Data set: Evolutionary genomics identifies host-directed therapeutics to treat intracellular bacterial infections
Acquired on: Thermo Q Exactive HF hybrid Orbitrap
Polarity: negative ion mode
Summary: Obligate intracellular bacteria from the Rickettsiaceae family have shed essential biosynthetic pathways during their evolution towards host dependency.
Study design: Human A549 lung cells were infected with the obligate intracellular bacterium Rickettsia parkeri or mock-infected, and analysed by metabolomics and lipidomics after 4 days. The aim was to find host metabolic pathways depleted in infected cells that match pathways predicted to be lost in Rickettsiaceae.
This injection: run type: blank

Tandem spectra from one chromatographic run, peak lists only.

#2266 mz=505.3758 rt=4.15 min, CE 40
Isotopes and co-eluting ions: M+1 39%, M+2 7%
59.0125:1.00
445.3566:0.08
301.8045:0.07
141.9872:0.04

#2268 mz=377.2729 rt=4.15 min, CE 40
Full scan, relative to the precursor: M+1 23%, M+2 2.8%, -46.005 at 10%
301.7825:1.00
253.8662:0.46
314.2644:0.45
184.0845:0.42
64.0253:0.41

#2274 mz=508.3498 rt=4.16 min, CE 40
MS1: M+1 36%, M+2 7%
61.9871:1.00
301.7769:0.37
301.8110:0.29
59.0127:0.28
502.1056:0.24
360.4401:0.20
269.2961:0.18
312.0793:0.18

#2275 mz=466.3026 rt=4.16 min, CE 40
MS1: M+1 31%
61.9873:1.00
301.7809:0.74
288.8169:0.55
350.3343:0.41

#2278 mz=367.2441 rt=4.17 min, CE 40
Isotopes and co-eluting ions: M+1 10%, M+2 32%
333.6777:1.00
131.1829:0.97
325.8439:0.94
273.6156:0.89
73.2539:0.88
142.5145:0.85
52.6145:0.84
95.6882:0.80
76.5529:0.78
76.8521:0.77

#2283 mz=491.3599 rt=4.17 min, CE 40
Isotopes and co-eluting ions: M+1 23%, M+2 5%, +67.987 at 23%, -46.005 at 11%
301.7985:1.00
138.5190:0.32
78.6926:0.29
162.3617:0.27
53.8365:0.27
132.1948:0.26
77.6269:0.26
124.4839:0.26

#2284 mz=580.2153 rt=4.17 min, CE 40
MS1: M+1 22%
255.2328:1.00
580.2135:0.43
301.7961:0.12
186.9192:0.07
481.0339:0.06
120.1109:0.06
137.9510:0.05

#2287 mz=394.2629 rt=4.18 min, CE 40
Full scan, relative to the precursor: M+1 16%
61.9869:1.00
301.7920:0.87
76.8049:0.22
148.5087:0.21
143.4314:0.20
56.7940:0.17
52.1528:0.16

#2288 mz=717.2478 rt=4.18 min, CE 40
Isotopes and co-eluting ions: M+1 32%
61.9870:1.00
301.8053:0.36
63.3211:0.11
251.4100:0.10
385.3596:0.10
58.3754:0.09

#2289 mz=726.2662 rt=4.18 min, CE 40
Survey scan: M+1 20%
284.2599:1.00
301.7936:0.49
68.9948:0.34
51.9476:0.27

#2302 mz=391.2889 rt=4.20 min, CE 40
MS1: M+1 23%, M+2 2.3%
59.0126:1.00

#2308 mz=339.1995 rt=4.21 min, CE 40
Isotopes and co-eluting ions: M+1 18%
339.2003:1.00
183.0108:0.42
301.7950:0.24
124.8592:0.08
55.9943:0.07

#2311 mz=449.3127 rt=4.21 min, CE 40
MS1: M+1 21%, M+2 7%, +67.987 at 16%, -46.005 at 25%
301.7938:1.00
446.2079:0.30
51.8790:0.30
363.2791:0.28
60.5719:0.28
148.3669:0.26
57.4823:0.25
57.1200:0.24
51.2447:0.24

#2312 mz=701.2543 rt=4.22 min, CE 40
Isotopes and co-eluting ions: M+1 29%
61.9871:1.00
301.7748:0.21
301.8077:0.17
461.7539:0.15
327.1642:0.14
65.0114:0.14
504.0675:0.13
64.9928:0.13
85.9120:0.12

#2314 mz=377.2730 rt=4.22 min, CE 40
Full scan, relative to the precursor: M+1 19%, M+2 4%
301.8080:1.00
301.7712:0.91
148.1923:0.47
82.9594:0.47

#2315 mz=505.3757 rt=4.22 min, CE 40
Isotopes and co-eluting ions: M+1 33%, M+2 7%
59.0125:1.00
301.7995:0.07
168.9558:0.06
114.2190:0.05
203.6758:0.05
98.3780:0.05
115.6592:0.05

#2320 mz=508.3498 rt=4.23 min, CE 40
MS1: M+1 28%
61.9871:1.00
301.7983:0.50
449.1915:0.16
424.4266:0.15
105.1328:0.13
51.9693:0.11

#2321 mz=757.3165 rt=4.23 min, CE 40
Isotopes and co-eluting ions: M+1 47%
61.9870:1.00
301.7856:0.36
156.9244:0.14
357.0129:0.13
289.8137:0.12
80.0840:0.11
190.8633:0.11
61.9292:0.10

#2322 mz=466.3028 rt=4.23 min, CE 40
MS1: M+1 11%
61.9871:1.00
301.8001:0.71
144.9601:0.51
101.6365:0.48
137.3876:0.46
58.5174:0.46
87.6033:0.40

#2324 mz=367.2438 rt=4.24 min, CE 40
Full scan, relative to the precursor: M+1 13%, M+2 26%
301.7881:1.00
337.4729:0.61
60.1866:0.54
153.2585:0.53

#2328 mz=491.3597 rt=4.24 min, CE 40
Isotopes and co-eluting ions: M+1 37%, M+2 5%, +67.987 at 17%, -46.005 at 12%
301.7922:1.00
86.1061:0.58
98.0846:0.57
95.0755:0.53

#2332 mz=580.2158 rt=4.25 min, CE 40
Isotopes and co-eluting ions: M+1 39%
255.2333:1.00
580.2159:0.54
525.1368:0.40
301.7797:0.34
193.8088:0.33
53.0093:0.29
167.2018:0.27

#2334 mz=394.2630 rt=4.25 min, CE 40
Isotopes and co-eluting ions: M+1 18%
61.9872:1.00
301.8077:0.65
301.7702:0.50
59.0127:0.29
75.0882:0.23
109.8481:0.22
180.8590:0.22
223.9609:0.20
198.0988:0.20

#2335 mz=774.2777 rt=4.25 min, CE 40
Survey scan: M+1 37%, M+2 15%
664.3101:1.00
339.3275:0.98
61.9871:0.28
301.7921:0.22
352.7874:0.15
335.8734:0.15
307.1575:0.14
113.1183:0.14
519.3720:0.14
385.7163:0.14

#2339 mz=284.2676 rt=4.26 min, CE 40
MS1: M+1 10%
284.2677:1.00
131.7379:0.04
101.5577:0.04
131.1927:0.04
50.7972:0.04
51.0933:0.04
77.1031:0.04
100.1950:0.03

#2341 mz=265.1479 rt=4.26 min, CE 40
96.9589:1.00
265.1479:0.86
204.3397:0.07
118.7413:0.06
116.9508:0.06
90.4010:0.06
107.5672:0.06

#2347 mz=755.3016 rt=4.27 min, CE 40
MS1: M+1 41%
61.9869:1.00
301.7868:0.22
381.2431:0.13
706.6156:0.12
180.0934:0.12
109.0853:0.11

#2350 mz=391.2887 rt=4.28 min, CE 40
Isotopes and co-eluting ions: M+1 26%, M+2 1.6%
59.0125:1.00

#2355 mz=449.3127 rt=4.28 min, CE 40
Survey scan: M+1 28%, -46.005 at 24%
301.8017:1.00
301.7635:0.57
262.7128:0.33
112.0718:0.31
126.8301:0.28

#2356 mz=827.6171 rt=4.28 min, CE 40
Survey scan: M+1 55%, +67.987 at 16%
304.2881:1.00
753.5802:0.82
301.7908:0.48
61.9872:0.43
241.2161:0.29
79.9935:0.27
72.9004:0.27

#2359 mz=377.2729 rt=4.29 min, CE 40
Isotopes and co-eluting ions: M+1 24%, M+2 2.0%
301.8108:1.00
301.7727:0.87
183.9425:0.46
125.8410:0.44

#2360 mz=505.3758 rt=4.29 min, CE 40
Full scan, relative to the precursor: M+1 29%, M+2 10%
59.0125:1.00
445.3513:0.07
301.8095:0.07
301.7744:0.06
86.8818:0.05
439.2574:0.05
471.2941:0.05
465.3877:0.04
443.8703:0.04
52.9351:0.04

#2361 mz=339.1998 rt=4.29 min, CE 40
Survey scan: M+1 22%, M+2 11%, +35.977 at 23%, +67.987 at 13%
339.1999:1.00
183.0115:0.39
301.8016:0.16
280.0166:0.10

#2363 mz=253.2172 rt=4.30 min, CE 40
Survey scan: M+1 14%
253.2172:1.00
189.9789:0.02

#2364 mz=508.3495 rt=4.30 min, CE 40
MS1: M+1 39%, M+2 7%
61.9872:1.00
301.7755:0.20
115.0134:0.15
246.8074:0.14
84.9004:0.12

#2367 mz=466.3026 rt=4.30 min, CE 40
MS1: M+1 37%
61.9874:1.00
301.7948:0.69
300.2917:0.43
97.0409:0.40
92.9698:0.38

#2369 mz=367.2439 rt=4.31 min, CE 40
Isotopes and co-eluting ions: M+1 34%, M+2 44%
301.7910:1.00
202.9883:0.48
229.1721:0.38
58.8965:0.38
161.9379:0.38
193.0243:0.33

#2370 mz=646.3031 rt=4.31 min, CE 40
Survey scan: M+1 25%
301.7972:1.00
68.9944:0.98
112.9846:0.98
545.7640:0.25
55.9900:0.20
62.8945:0.19

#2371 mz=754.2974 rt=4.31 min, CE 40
118.9917:1.00
68.9947:0.82
112.9846:0.81
301.7746:0.40
162.9820:0.39
660.3826:0.31
257.9020:0.27
449.5442:0.26
118.0151:0.25
135.8906:0.25

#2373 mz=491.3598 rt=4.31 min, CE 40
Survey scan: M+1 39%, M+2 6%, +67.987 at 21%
301.8015:1.00
274.0944:0.55
126.8303:0.54
77.9700:0.47

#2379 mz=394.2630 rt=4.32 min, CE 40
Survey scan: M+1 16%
61.9870:1.00
301.7968:0.96
277.3761:0.21
259.6625:0.21
107.6617:0.20
84.6836:0.20
181.4744:0.19
310.7827:0.18
52.2097:0.18

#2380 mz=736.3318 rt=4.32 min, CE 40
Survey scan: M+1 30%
335.3338:1.00
397.3324:0.61
379.3238:0.55
301.8066:0.50
301.7746:0.32
551.0026:0.30
408.0972:0.29
350.2785:0.28

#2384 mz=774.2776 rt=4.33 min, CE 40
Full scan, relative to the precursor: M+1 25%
311.9758:1.00
61.9871:0.67
339.3274:0.52
56.9997:0.44
209.2077:0.41
406.6830:0.40
131.0993:0.38
57.0816:0.35

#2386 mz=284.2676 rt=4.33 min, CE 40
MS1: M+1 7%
284.2679:1.00
162.9255:0.05
229.3050:0.05
163.4899:0.04
138.1928:0.04
208.8613:0.04

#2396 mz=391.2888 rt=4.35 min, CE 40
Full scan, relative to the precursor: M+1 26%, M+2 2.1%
59.0125:1.00

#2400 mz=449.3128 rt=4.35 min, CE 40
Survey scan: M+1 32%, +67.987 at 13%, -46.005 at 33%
301.7823:1.00
84.5643:0.48
62.6723:0.45
210.2092:0.44
56.4095:0.43

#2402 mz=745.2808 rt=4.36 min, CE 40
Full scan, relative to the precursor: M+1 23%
61.9870:1.00
301.7971:0.19
401.6801:0.15
362.1143:0.14
480.1610:0.14
101.0956:0.13
60.0243:0.13
110.9986:0.12
148.8412:0.12

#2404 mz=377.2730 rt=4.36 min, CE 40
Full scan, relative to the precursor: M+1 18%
301.7796:1.00
263.7290:0.46
53.9832:0.42
274.2829:0.42
129.1018:0.41
93.9592:0.40
169.1274:0.39

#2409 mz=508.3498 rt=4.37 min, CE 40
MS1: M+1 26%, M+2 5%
61.9871:1.00
85.8961:0.18
352.1505:0.16
56.9376:0.15

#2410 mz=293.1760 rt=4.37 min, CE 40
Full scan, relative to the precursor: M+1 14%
236.1053:1.00
221.1542:0.92
293.1772:0.71
193.1590:0.64
220.1465:0.61
96.9588:0.41
136.0887:0.34
192.1151:0.32
249.1867:0.25
274.8831:0.13

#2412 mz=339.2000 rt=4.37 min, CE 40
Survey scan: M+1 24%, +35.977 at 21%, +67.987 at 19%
339.1997:1.00
183.0120:0.39
216.9218:0.08
173.0077:0.07
64.9130:0.07
128.9211:0.07
51.0688:0.06

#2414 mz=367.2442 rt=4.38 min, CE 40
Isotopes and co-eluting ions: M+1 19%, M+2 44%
301.7810:1.00
257.2977:0.59
274.7386:0.56
106.1137:0.49
137.1715:0.48
147.0432:0.48

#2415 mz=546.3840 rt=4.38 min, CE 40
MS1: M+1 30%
546.3809:1.00
121.9541:0.70
301.7931:0.65
395.3887:0.44
241.7471:0.20
153.1877:0.19
215.9743:0.19

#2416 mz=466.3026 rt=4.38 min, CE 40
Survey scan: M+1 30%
61.9871:1.00
301.7879:0.82
107.0096:0.46
66.9997:0.42

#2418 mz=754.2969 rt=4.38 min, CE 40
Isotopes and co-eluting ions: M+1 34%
118.9914:1.00
162.9815:0.44
301.7981:0.07
168.9890:0.05
312.2899:0.04

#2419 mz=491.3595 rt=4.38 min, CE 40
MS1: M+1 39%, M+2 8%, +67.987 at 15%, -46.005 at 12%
301.7832:1.00
114.2170:0.63
179.1736:0.62
134.4734:0.57
149.6208:0.57
309.4692:0.54
76.3744:0.52
251.3319:0.51
109.1566:0.50

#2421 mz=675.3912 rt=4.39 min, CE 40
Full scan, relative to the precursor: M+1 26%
61.9871:1.00
301.7748:0.15
261.3295:0.12
225.8206:0.11

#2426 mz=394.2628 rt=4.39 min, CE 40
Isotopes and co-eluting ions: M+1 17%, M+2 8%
61.9869:1.00
301.7923:0.26
360.8211:0.20
64.1857:0.18
87.2730:0.18
58.2811:0.17
52.6292:0.16
119.6654:0.16
116.5951:0.16
79.7627:0.15

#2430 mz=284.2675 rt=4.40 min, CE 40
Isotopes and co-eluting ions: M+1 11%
284.2677:1.00
168.9901:0.05
275.0679:0.04
162.4216:0.04
186.7623:0.04
94.2696:0.04
148.4387:0.04
55.4387:0.04
56.5306:0.04

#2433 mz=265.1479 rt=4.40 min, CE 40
96.9591:1.00
265.1483:0.99
126.6023:0.09
86.7609:0.06
53.4349:0.06

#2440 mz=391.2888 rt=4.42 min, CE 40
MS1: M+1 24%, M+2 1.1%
59.0125:1.00

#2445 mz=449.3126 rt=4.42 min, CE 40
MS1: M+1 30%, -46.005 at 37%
301.7769:1.00
81.9291:0.50
144.1067:0.50
356.2114:0.50
177.9637:0.48
202.9879:0.47
174.8019:0.47
184.8395:0.45
51.9657:0.44
163.0513:0.43

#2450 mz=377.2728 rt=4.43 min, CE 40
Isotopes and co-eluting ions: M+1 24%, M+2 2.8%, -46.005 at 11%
301.7751:1.00
182.9545:0.52
85.9644:0.43
100.0217:0.41

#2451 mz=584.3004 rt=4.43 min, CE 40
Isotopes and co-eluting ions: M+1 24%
312.2924:1.00
301.7815:0.31
66.8817:0.17
173.9056:0.16
157.1921:0.15

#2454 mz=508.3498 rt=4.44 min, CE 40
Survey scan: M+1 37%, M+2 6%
61.9871:1.00
301.7880:0.63
493.3742:0.17
239.8643:0.17
90.9509:0.15
99.0415:0.15

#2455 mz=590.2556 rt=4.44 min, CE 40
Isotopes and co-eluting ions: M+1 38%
283.2642:1.00
105.9958:0.29
301.7770:0.17
590.2562:0.14
185.9906:0.13
264.1808:0.11
128.9211:0.11

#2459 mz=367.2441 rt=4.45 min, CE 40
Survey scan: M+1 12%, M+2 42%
301.7798:1.00
274.8842:0.55
148.1814:0.52
217.0047:0.51

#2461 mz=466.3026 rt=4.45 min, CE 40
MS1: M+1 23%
61.9872:1.00
301.8027:0.99
343.0161:0.51
264.0828:0.45
111.0339:0.41

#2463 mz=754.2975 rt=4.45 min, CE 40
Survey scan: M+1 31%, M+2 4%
168.9883:1.00
312.2910:0.60
212.9787:0.31
301.7751:0.09
118.9916:0.09
301.8144:0.08
116.9943:0.07
535.9692:0.06
491.8217:0.05
307.1407:0.05

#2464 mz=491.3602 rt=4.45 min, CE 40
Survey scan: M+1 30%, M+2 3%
301.7847:1.00
348.3589:0.53
126.7600:0.52
387.7076:0.52
65.4389:0.48

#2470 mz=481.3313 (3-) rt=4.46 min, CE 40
214.5822:1.00
108.8364:0.97
990.8718:0.96
102.3210:0.80

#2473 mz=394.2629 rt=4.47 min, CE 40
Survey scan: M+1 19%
61.9870:1.00
301.8073:0.76
75.9199:0.26
253.2720:0.23
381.1797:0.23
92.8935:0.22

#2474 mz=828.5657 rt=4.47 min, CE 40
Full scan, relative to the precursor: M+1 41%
828.5632:1.00
241.2176:0.90
78.9578:0.88
288.2919:0.62
289.1874:0.42
301.7782:0.42
376.0405:0.34
446.4604:0.32
272.9710:0.30

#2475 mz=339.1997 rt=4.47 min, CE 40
339.2003:1.00
183.0121:0.49
301.8039:0.12
198.8724:0.10
315.1217:0.09
197.1449:0.09
278.2349:0.09

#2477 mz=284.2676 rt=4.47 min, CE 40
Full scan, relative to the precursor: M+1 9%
284.2678:1.00
63.7194:0.05
203.7920:0.05
124.4521:0.05
86.8590:0.04

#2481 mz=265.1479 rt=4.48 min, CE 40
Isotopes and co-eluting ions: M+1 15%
265.1484:1.00
96.9590:0.85
124.0739:0.06
243.9523:0.05

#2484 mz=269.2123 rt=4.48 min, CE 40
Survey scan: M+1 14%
269.2126:1.00
59.0126:0.20
124.9350:0.18

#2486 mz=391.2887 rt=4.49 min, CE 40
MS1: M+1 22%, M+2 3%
59.0125:1.00

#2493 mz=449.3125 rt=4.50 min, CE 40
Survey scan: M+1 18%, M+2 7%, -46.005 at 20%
301.7835:1.00
301.8167:0.74
383.1288:0.55
68.0228:0.52
90.1059:0.49

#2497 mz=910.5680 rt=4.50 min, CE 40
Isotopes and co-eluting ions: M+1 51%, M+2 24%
828.5605:1.00
241.2173:0.60
78.9579:0.57
288.2906:0.52

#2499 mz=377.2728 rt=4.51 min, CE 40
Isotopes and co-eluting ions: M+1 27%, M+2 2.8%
301.7911:1.00
251.8744:0.47
66.9339:0.44
163.3604:0.44
52.6209:0.42

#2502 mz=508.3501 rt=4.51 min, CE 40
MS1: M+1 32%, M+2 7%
61.9873:1.00
301.8068:0.20
446.1487:0.19
477.7659:0.17
240.8346:0.16

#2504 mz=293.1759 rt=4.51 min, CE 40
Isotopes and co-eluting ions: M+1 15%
221.1546:1.00
236.1050:0.69
193.1594:0.56
293.1777:0.50
220.1465:0.49
96.9591:0.31
192.1153:0.26
136.0888:0.25
249.1864:0.18
71.0128:0.13

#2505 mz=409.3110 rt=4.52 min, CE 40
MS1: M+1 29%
409.3091:1.00
391.2356:0.27
301.7981:0.14
388.2340:0.10
303.1011:0.09

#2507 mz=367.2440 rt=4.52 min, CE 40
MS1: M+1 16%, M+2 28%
301.7979:1.00
215.8761:0.62
217.9376:0.52

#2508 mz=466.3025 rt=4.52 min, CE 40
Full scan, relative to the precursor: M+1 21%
61.9870:1.00
59.0127:0.48
236.8591:0.47
334.7615:0.38
361.7686:0.37
170.2119:0.37

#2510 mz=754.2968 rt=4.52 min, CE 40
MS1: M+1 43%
301.7804:1.00
312.2909:0.65
301.8212:0.50
168.9886:0.41
241.2160:0.35
208.0641:0.27
191.1111:0.27
123.0561:0.25
736.2085:0.25
447.0062:0.24

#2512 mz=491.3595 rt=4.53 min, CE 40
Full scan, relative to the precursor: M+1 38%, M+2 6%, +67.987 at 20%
301.7868:1.00
154.0359:0.59
437.1054:0.55
405.2104:0.51
287.8365:0.50
80.8820:0.50

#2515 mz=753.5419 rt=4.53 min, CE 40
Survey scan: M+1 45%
241.2177:1.00
78.9575:0.60
666.5182:0.58
152.9946:0.40
288.2930:0.38
377.2091:0.37
301.7875:0.21
53.0415:0.16
222.0046:0.15
228.0512:0.14

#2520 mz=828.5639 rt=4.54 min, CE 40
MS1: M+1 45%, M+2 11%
828.5632:1.00
288.2917:0.83
241.2175:0.81
78.9579:0.78
241.0128:0.51
301.7865:0.37
96.9687:0.32
152.9962:0.24
595.2603:0.18
196.1300:0.16

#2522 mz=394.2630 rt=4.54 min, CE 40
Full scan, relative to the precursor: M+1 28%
61.9871:1.00
301.8004:0.29
157.1570:0.16
266.9212:0.14
143.1431:0.14
102.0562:0.14
156.9022:0.13

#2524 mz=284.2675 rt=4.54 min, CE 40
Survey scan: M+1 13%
284.2677:1.00
86.0214:0.06
152.4264:0.05
76.0673:0.04

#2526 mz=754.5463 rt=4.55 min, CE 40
312.2910:1.00
78.9579:0.20
152.9949:0.17
667.5159:0.17
241.2170:0.15
242.2198:0.14
218.9861:0.10
301.7961:0.10
53.9228:0.06
492.4702:0.06

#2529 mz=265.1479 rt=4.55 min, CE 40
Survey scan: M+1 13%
96.9590:1.00
265.1480:0.90
129.9247:0.05
55.9272:0.05
113.9483:0.05

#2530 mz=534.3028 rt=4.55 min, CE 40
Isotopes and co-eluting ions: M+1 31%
312.2913:1.00
301.7701:0.28
301.8091:0.25
503.0648:0.14
174.0056:0.13
531.1471:0.13

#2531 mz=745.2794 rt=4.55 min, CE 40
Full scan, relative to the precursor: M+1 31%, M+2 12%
61.9871:1.00
301.7892:0.17
359.3648:0.13
449.8407:0.13
219.9197:0.13

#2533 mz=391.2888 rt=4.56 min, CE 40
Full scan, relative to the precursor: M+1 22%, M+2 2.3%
59.0125:1.00

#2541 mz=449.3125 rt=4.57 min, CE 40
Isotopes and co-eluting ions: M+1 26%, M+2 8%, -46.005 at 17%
301.7756:1.00
301.8120:0.74
87.1092:0.71
310.1949:0.70

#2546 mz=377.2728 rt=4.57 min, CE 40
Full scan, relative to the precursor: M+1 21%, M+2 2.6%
301.7982:1.00
241.4045:0.58
177.4439:0.56
280.5466:0.51
166.5050:0.47
117.0007:0.47
100.4940:0.44

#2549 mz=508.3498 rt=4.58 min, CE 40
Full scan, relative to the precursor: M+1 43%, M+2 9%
61.9870:1.00
301.7738:0.35
301.8133:0.33
255.0722:0.18
163.0588:0.15
